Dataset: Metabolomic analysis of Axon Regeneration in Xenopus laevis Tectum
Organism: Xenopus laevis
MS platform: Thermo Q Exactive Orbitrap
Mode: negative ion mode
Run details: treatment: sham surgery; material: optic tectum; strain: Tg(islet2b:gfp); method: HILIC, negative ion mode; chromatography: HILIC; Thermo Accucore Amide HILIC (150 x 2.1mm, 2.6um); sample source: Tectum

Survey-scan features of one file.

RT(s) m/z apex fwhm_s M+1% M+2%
276 116.0342 1.1e5 54 - -
276 91.0525 1.1e5 14 - -
276 181.0807 8.2e4 32 - -
276 261.8133 6.4e4 20 - -
276 176.8363 5.4e4 27 - -
277 91.4905 9.6e4 32 - -
277 90.5175 9.1e4 15 - -
277 138.9794 8.4e4 6 - -
277 206.8401 6.8e4 16 - -
277 144.0293 5.9e4 7 - -
277 146.0450 5.2e4 10 - -
278 125.8993 1.1e5 10 - -
278 172.0823 1.1e5 13 - -
278 125.0233 9.6e4 42 - -
278 117.0546 8.3e4 32 - -
280 160.0221 8.8e4 12 - -
281 789.4010 6.5e4 13 - -
281 137.0235 4.4e4 8 - -
282 297.9592 7.7e4 21 - -
282 311.9750 6.0e4 9 - -
283 495.7298 8.3e4 10 - -
283 194.9238 7.3e4 9 - -
283 219.0904 6.9e4 18 - -
283 165.8358 5.9e4 16 - -
284 158.0814 5.8e4 13 - -
285 90.5183 1.0e5 15 - -
285 299.8663 8.0e4 10 - -
285 258.8190 7.9e4 7 - -
285 467.7156 7.5e4 7 - -
285 228.9939 6.6e4 10 - -
285 131.0703 5.8e4 15 - -
285 160.9535 4.2e4 9 - -
285 126.8799 3.8e4 12 - -
288 92.9736 9.9e4 12 - -
289 136.9088 6.9e4 10 - -
289 208.8368 5.3e4 24 - -
289 245.9474 3.8e4 10 - -
290 189.8575 9.7e4 14 - -
290 126.0298 5.4e4 13 - -
290 471.7098 4.5e4 18 - -
291 138.0116 5.4e4 16 - -
292 256.8222 5.6e4 10 - -
292 133.0397 5.2e4 14 - -
293 789.4333 8.1e4 4 - -
293 87.7154 6.4e4 8 - -
293 151.0252 3.9e4 8 - -
293 144.0294 3.2e4 9 - -
294 789.4168 7.8e4 7 - -
294 469.7128 6.7e4 23 - -
294 228.9940 6.0e4 12 - -
294 165.8432 6.0e4 5 - -
294 182.9879 4.5e4 9 - -
295 421.2270 4.5e4 7 - -
295 409.6562 4.4e4 8 - -
297 206.8398 4.5e4 7 - -
298 443.6786 1.5e5 9 - -
298 179.8414 1.5e5 7 - -
298 91.0264 1.4e5 7 - -
298 437.6877 1.4e5 18 - -
298 411.6534 1.2e5 12 - -
298 265.8512 9.6e4 4 - -
298 267.8481 8.5e4 25 - -
298 495.7299 8.2e4 8 - -
298 415.6472 6.4e4 17 - -
298 136.9088 6.4e4 7 - -
298 789.4023 5.9e4 5 - -
298 125.8720 5.7e4 9 - -
298 238.0931 5.4e4 5 - -
298 90.9329 5.1e4 4 - -
298 87.7126 4.5e4 10 - -
298 91.0535 3.7e4 10 - -
298 90.9634 2.9e4 8 - -
300 91.0261 1.2e5 6 - -
301 91.0181 1.3e5 5 - -
301 172.0836 1.3e5 5 - -
301 197.8023 1.1e5 4 - -
301 165.8358 6.8e4 10 - -
301 90.9858 4.8e4 10 - -
302 197.8132 1.4e5 8 - -
302 156.0559 9.4e4 4 - -
302 297.8693 5.2e4 10 - -
302 126.8800 4.8e4 7 - -
302 206.0125 4.1e4 12 - -
302 197.8145 3.4e4 7 - -
304 352.0733 1.8e4 14 - -
307 232.1092 8.5e4 6 - -
307 260.1409 6.9e4 7 - -
307 294.9827 2.1e4 8 - -
307 87.7149 1.8e4 7 - -
307 126.8819 1.5e4 7 - -
309 161.8494 1.2e5 4 - -
309 203.8443 1.1e5 4 - -
309 159.8446 9.3e4 6 - -
309 265.8514 9.0e4 4 - -
309 163.8464 8.5e4 4 - -
309 215.8685 8.3e4 5 - -
309 231.9319 8.1e4 6 - -
309 209.0617 7.0e4 7 - -
309 157.8625 6.9e4 5 - -
309 211.8308 6.7e4 4 - -
